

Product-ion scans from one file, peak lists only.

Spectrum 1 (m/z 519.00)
strong (>30%): 73.000
medium (5-30%): 45.000 59.000 74.000 147.000 325.000 327.000 341.000 342.000 343.000
weak (<5%): 43.000 57.000 75.000 94.000 133.000 193.000 207.000 311.000 326.000 328.000 415.000 416.000

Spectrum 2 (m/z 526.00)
strong (>30%): 104.000
medium (5-30%): 51.000 77.000 78.000 103.000 105.000
weak (<5%): 41.000 52.000 57.000 63.000 65.000 76.000 79.000 89.000 102.000 165.000 178.000

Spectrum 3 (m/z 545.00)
strong (>30%): 73.000 89.000
medium (5-30%): 41.000 45.000 55.000 59.000 74.000 75.000 83.000 84.000 90.000 91.000 105.000 133.000 191.000 193.000 207.000 209.000 223.000 224.000 239.000 327.000 328.000
weak (<5%): 54.000 119.000 179.000 208.000 329.000

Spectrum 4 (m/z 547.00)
strong (>30%): 41.000 69.000 81.000
medium (5-30%): 53.000 55.000 67.000 68.000 79.000 93.000 95.000 107.000 121.000
weak (<5%): 43.000 65.000 70.000 77.000 82.000 91.000 94.000 105.000 109.000 123.000 135.000 136.000 137.000 147.000 149.000 207.000

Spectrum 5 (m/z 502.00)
strong (>30%): 41.000 44.000 55.000 57.000 67.000 79.000 82.000 83.000 84.000 91.000 150.000
medium (5-30%): 51.000 52.000 53.000 54.000 56.000 65.000 66.000 68.000 77.000 80.000 93.000 94.000 96.000 107.000 121.000 122.000 149.000

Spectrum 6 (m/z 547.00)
strong (>30%): 57.000 60.000 73.000 88.000
medium (5-30%): 42.000 45.000 47.000 53.000 59.000 69.000 70.000 74.000 76.000 84.000 85.000 86.000 91.000 93.000 96.000 97.000 99.000 116.000 118.000 147.000 163.000 401.000 402.000 403.000

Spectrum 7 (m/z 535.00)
strong (>30%): 73.000 267.000
medium (5-30%): 43.000 45.000 58.000 59.000 74.000 253.000 268.000 269.000 341.000 342.000
weak (<5%): 41.000 42.000 71.000 75.000 85.000 191.000 193.000 251.000 343.000

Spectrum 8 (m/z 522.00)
strong (>30%): 41.000 69.000 97.000 126.000
medium (5-30%): 40.000 45.000 50.000 51.000 52.000 53.000 58.000 59.000 65.000 66.000 68.000 73.000 91.000 109.000 119.000 120.000 125.000 137.000 172.000
weak (<5%): 42.000 67.000 101.000 110.000 124.000

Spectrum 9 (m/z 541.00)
strong (>30%): 139.000 168.000
medium (5-30%): 56.000 57.000 63.000 70.000 71.000 77.000 84.000 113.000 140.000 169.000 170.000 267.000
weak (<5%): 51.000 55.000 62.000 64.000 74.000 75.000 80.000 85.000 87.000 89.000 114.000 123.000 155.000 281.000

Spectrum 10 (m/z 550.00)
strong (>30%): 207.000
medium (5-30%): 44.000 59.000 72.000 75.000 96.000 97.000 115.000 133.000 191.000 208.000 209.000 223.000
weak (<5%): 45.000 53.000 56.000 69.000 73.000 85.000 86.000 100.000 103.000 104.000 119.000 134.000 177.000 192.000 224.000

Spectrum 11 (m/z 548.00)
strong (>30%): 41.000 43.000 55.000 57.000 69.000 70.000 85.000 103.000
medium (5-30%): 42.000 45.000 56.000 58.000 60.000 65.000 67.000 71.000 75.000 83.000 87.000 99.000 104.000 113.000
weak (<5%): 73.000 82.000 95.000 97.000 135.000 153.000

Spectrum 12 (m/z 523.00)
strong (>30%): 41.000 43.000 50.000 55.000 75.000 111.000 139.000 140.000 141.000
medium (5-30%): 49.000 51.000 52.000 56.000 57.000 65.000 67.000 69.000 70.000 74.000 76.000 77.000 83.000 84.000 92.000 97.000 113.000 119.000 142.000

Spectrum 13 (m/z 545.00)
strong (>30%): 73.000
medium (5-30%): 45.000 59.000 74.000 267.000 341.000
weak (<5%): 41.000 75.000 84.000 101.000 155.000 207.000 251.000 268.000 269.000 325.000 342.000 355.000 383.000

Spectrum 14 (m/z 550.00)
strong (>30%): 41.000 43.000 55.000 57.000 69.000 71.000 73.000 83.000 96.000 105.000 123.000
medium (5-30%): 56.000 58.000 67.000 68.000 70.000 77.000 81.000 82.000 85.000 97.000 99.000 124.000 133.000 207.000 208.000 267.000 281.000

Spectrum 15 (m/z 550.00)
strong (>30%): 50.000 59.000 75.000 101.000 102.000 137.000 139.000 172.000 174.000
medium (5-30%): 42.000 49.000 51.000 56.000 57.000 67.000 68.000 73.000 74.000 87.000 94.000 99.000 100.000 111.000 123.000 136.000 138.000 173.000 267.000

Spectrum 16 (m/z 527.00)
strong (>30%): 73.000 147.000 149.000
medium (5-30%): 96.000 97.000 119.000 133.000 135.000 148.000 193.000 197.000 207.000 208.000 209.000 221.000 267.000 281.000 283.000 295.000 355.000
weak (<5%): 57.000 74.000 125.000 150.000 163.000 222.000 253.000 341.000

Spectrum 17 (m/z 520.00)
strong (>30%): 91.000 95.000 123.000 124.000
medium (5-30%): 43.000 54.000 55.000 57.000 65.000 67.000 68.000 72.000 82.000 84.000 97.000 110.000 119.000 120.000 193.000 267.000
weak (<5%): 41.000 66.000 77.000 96.000 98.000 113.000 208.000 251.000

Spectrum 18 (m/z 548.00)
strong (>30%): 73.000 147.000 149.000 207.000 221.000
medium (5-30%): 74.000 75.000 96.000 103.000 111.000 125.000 148.000 163.000 165.000 177.000 191.000 194.000 197.000 205.000 208.000 222.000 223.000 267.000 281.000 295.000 341.000 342.000 369.000

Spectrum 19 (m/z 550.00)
strong (>30%): 41.000 55.000 67.000 69.000 70.000 83.000 97.000 120.000 138.000
medium (5-30%): 43.000 53.000 56.000 59.000 68.000 71.000 81.000 82.000 84.000 93.000 95.000 96.000 109.000 111.000 121.000 124.000 125.000 139.000 147.000

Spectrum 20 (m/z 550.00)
strong (>30%): 43.000 55.000 85.000 91.000 99.000
medium (5-30%): 56.000 57.000 58.000 70.000 82.000 83.000 86.000 93.000 98.000 105.000 209.000
weak (<5%): 51.000 66.000 69.000 72.000 73.000 92.000 119.000 122.000 126.000 193.000 207.000

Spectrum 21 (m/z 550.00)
strong (>30%): 41.000 69.000 97.000 126.000
medium (5-30%): 42.000 44.000 50.000 51.000 52.000 53.000 57.000 59.000 79.000 91.000 105.000 123.000 125.000 133.000 134.000
weak (<5%): 65.000 67.000 77.000 85.000 95.000 98.000 109.000 110.000 115.000

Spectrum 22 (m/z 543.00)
strong (>30%): 73.000
medium (5-30%): 74.000 75.000 147.000 148.000 207.000 221.000 222.000 281.000 295.000
weak (<5%): 42.000 45.000 53.000 57.000 63.000 76.000 81.000 103.000 104.000 117.000 131.000 149.000 191.000 208.000 209.000 223.000 327.000 341.000

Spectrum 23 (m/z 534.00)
strong (>30%): 41.000 43.000 55.000 85.000
medium (5-30%): 42.000 54.000 56.000 57.000 60.000 67.000 68.000 69.000 70.000 71.000 73.000 81.000 82.000 83.000 84.000 95.000 96.000 97.000 98.000 100.000 110.000 111.000
weak (<5%): 86.000 123.000

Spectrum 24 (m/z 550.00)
strong (>30%): 43.000 75.000 85.000 125.000
medium (5-30%): 57.000 59.000 62.000 63.000 86.000 87.000 89.000 95.000 100.000 109.000 111.000 115.000 127.000 128.000 139.000 140.000 160.000 162.000
weak (<5%): 50.000 55.000 58.000 76.000 101.000 126.000

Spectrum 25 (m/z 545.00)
strong (>30%): 149.000
medium (5-30%): 41.000 43.000 65.000 67.000 76.000 93.000 105.000 150.000
weak (<5%): 42.000 56.000 73.000 88.000 97.000 104.000 121.000 122.000 123.000 133.000 160.000 177.000 205.000

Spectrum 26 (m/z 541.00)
strong (>30%): 99.000
medium (5-30%): 41.000 42.000 43.000 55.000 56.000 57.000 69.000 71.000 83.000 84.000 85.000 95.000 97.000 100.000 112.000 126.000
weak (<5%): 58.000 68.000 79.000 86.000 96.000 98.000 107.000 113.000 121.000 122.000 123.000

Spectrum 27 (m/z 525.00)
strong (>30%): 41.000 69.000 81.000
medium (5-30%): 43.000 53.000 55.000 56.000 57.000 67.000 68.000 70.000 79.000 82.000 93.000 95.000
weak (<5%): 42.000 65.000 77.000 80.000 83.000 94.000 97.000 105.000 107.000

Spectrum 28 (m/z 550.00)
strong (>30%): 41.000 55.000 67.000 68.000 69.000 109.000 120.000 121.000 138.000
medium (5-30%): 43.000 53.000 57.000 63.000 64.000 65.000 73.000 81.000 82.000 83.000 92.000 93.000 95.000 110.000 124.000 125.000 139.000
weak (<5%): 70.000 79.000

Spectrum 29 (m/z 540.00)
strong (>30%): 41.000 57.000 91.000 247.000
medium (5-30%): 43.000 55.000 71.000 92.000 104.000 105.000 115.000 117.000 119.000 161.000 248.000
weak (<5%): 56.000 58.000 65.000 69.000 77.000 78.000 79.000 103.000 106.000 133.000 147.000 189.000 231.000

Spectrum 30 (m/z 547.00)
strong (>30%): 73.000
medium (5-30%): 74.000 147.000 148.000 207.000 221.000 222.000 223.000 281.000 295.000
weak (<5%): 45.000 50.000 59.000 69.000 75.000 76.000 81.000 93.000 95.000 105.000 119.000 133.000 150.000 191.000 208.000 267.000 282.000 355.000

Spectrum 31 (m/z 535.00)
strong (>30%): 91.000
medium (5-30%): 41.000 92.000 104.000 105.000 119.000 147.000
weak (<5%): 43.000 65.000 77.000 78.000 79.000 103.000 115.000 117.000 133.000 175.000 232.000

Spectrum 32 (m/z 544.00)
strong (>30%): 41.000 43.000 55.000 57.000 74.000 75.000 87.000
medium (5-30%): 56.000 59.000 69.000 71.000 73.000 96.000 97.000 101.000 129.000 143.000 207.000
weak (<5%): 42.000 44.000 81.000 83.000 88.000 95.000 98.000 111.000 199.000 221.000

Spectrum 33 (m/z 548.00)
strong (>30%): 82.000
medium (5-30%): 41.000 53.000 67.000 68.000 81.000 83.000 93.000 97.000 111.000
weak (<5%): 42.000 50.000 51.000 54.000 66.000 76.000 77.000 91.000 104.000 108.000 119.000 121.000 149.000

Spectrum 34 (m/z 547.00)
strong (>30%): 55.000 57.000 67.000 77.000 84.000 91.000 112.000 131.000 163.000 191.000
medium (5-30%): 51.000 53.000 56.000 60.000 63.000 65.000 73.000 74.000 79.000 83.000 107.000 115.000 128.000 129.000 133.000 147.000 192.000 206.000

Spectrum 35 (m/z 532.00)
strong (>30%): 84.000
medium (5-30%): 41.000 53.000 55.000 67.000 81.000 83.000 85.000 95.000 152.000
weak (<5%): 54.000 65.000 66.000 68.000 79.000 82.000 93.000 96.000 97.000

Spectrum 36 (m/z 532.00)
strong (>30%): 91.000 105.000
medium (5-30%): 41.000 55.000 65.000 73.000 92.000 104.000 119.000 175.000
weak (<5%): 43.000 52.000 60.000 63.000 67.000 68.000 80.000 83.000 97.000 102.000 103.000 115.000 133.000 176.000

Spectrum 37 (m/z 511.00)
strong (>30%): 43.000 57.000 71.000 100.000
medium (5-30%): 41.000 55.000 63.000 72.000 80.000 83.000 84.000 85.000 99.000 133.000 164.000 207.000
weak (<5%): 54.000 56.000 67.000 77.000 91.000 101.000 105.000 113.000 121.000 127.000 135.000 209.000

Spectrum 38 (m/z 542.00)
strong (>30%): 73.000
medium (5-30%): 41.000 45.000 57.000 59.000 75.000 147.000 205.000 401.000 402.000 403.000
weak (<5%): 58.000 81.000 83.000 95.000 119.000 133.000 145.000 149.000 177.000 193.000 207.000 223.000 281.000 283.000 327.000 329.000 385.000

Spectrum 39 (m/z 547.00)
strong (>30%): 91.000
medium (5-30%): 41.000 43.000 71.000 92.000 104.000 105.000 133.000
weak (<5%): 56.000 57.000 65.000 67.000 70.000 111.000 115.000 117.000 119.000 134.000 147.000

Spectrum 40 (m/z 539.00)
strong (>30%): 41.000 43.000 55.000 73.000 221.000
medium (5-30%): 40.000 42.000 45.000 53.000 67.000 69.000 71.000 74.000 77.000 79.000 81.000 84.000 87.000 91.000 93.000 95.000 107.000 120.000 121.000 138.000 147.000 207.000 281.000

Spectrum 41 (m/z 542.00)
strong (>30%): 41.000 43.000 60.000 86.000
medium (5-30%): 42.000 44.000 45.000 57.000 58.000 59.000 68.000 69.000 71.000 73.000 74.000 85.000 87.000 133.000 149.000
weak (<5%): 40.000 46.000 47.000 53.000 70.000 83.000

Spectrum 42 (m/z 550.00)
strong (>30%): 41.000 42.000 55.000 56.000 68.000 83.000 84.000
medium (5-30%): 40.000 43.000 45.000 53.000 54.000 57.000 58.000 67.000 69.000 79.000 85.000 97.000 112.000
weak (<5%): 50.000 51.000 52.000 65.000 93.000 101.000

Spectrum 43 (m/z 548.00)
strong (>30%): 73.000 84.000
medium (5-30%): 54.000 55.000 56.000 67.000 69.000 74.000 83.000 85.000 91.000 92.000 94.000 149.000 267.000
weak (<5%): 42.000 52.000 57.000 66.000 99.000 113.000 141.000 147.000 168.000 193.000 281.000 327.000 401.000

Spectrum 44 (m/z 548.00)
strong (>30%): 41.000 67.000 84.000
medium (5-30%): 42.000 53.000 54.000 55.000 56.000 68.000 79.000 81.000 83.000 85.000
weak (<5%): 40.000 43.000 51.000 52.000 65.000 66.000 69.000 77.000 82.000 91.000 93.000 95.000 152.000

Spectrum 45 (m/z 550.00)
strong (>30%): 41.000 43.000 56.000 57.000 149.000
medium (5-30%): 55.000 71.000 76.000 81.000 99.000 104.000 143.000 150.000
weak (<5%): 50.000 65.000 85.000 92.000 95.000 96.000 97.000 111.000 123.000 135.000 145.000 157.000 167.000 207.000 223.000

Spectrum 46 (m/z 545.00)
strong (>30%): 73.000 147.000 281.000
medium (5-30%): 45.000 59.000 74.000 85.000 148.000 149.000 207.000 249.000 265.000 282.000 283.000
weak (<5%): 47.000 67.000 75.000 117.000 133.000 191.000 193.000 205.000 251.000 369.000

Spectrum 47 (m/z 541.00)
strong (>30%): 73.000
medium (5-30%): 74.000 147.000 207.000 221.000 281.000 355.000
weak (<5%): 45.000 75.000 148.000 222.000 282.000 341.000 429.000

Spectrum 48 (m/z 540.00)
strong (>30%): 41.000 65.000 73.000 77.000 79.000 91.000 93.000 108.000 122.000 150.000
medium (5-30%): 50.000 51.000 52.000 53.000 55.000 63.000 66.000 67.000 78.000 80.000 81.000 92.000 94.000 107.000 109.000 121.000 135.000 327.000

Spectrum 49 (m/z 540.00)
strong (>30%): 73.000 147.000
medium (5-30%): 74.000 207.000 221.000 281.000 355.000 429.000
weak (<5%): 75.000 148.000 149.000 193.000 222.000 223.000 267.000 282.000 295.000 341.000 356.000 430.000

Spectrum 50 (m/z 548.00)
strong (>30%): 73.000 147.000
medium (5-30%): 74.000 75.000 207.000 221.000 281.000 355.000
weak (<5%): 148.000 149.000 193.000 208.000 209.000 222.000 267.000 282.000 283.000 295.000 341.000 356.000 357.000 429.000 430.000

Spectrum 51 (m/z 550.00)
strong (>30%): 41.000 43.000 55.000 57.000 71.000 85.000
medium (5-30%): 42.000 54.000 56.000 67.000 68.000 69.000 70.000 73.000 81.000 82.000 83.000 84.000 87.000 95.000 96.000 97.000 98.000 99.000 100.000 110.000 111.000 125.000
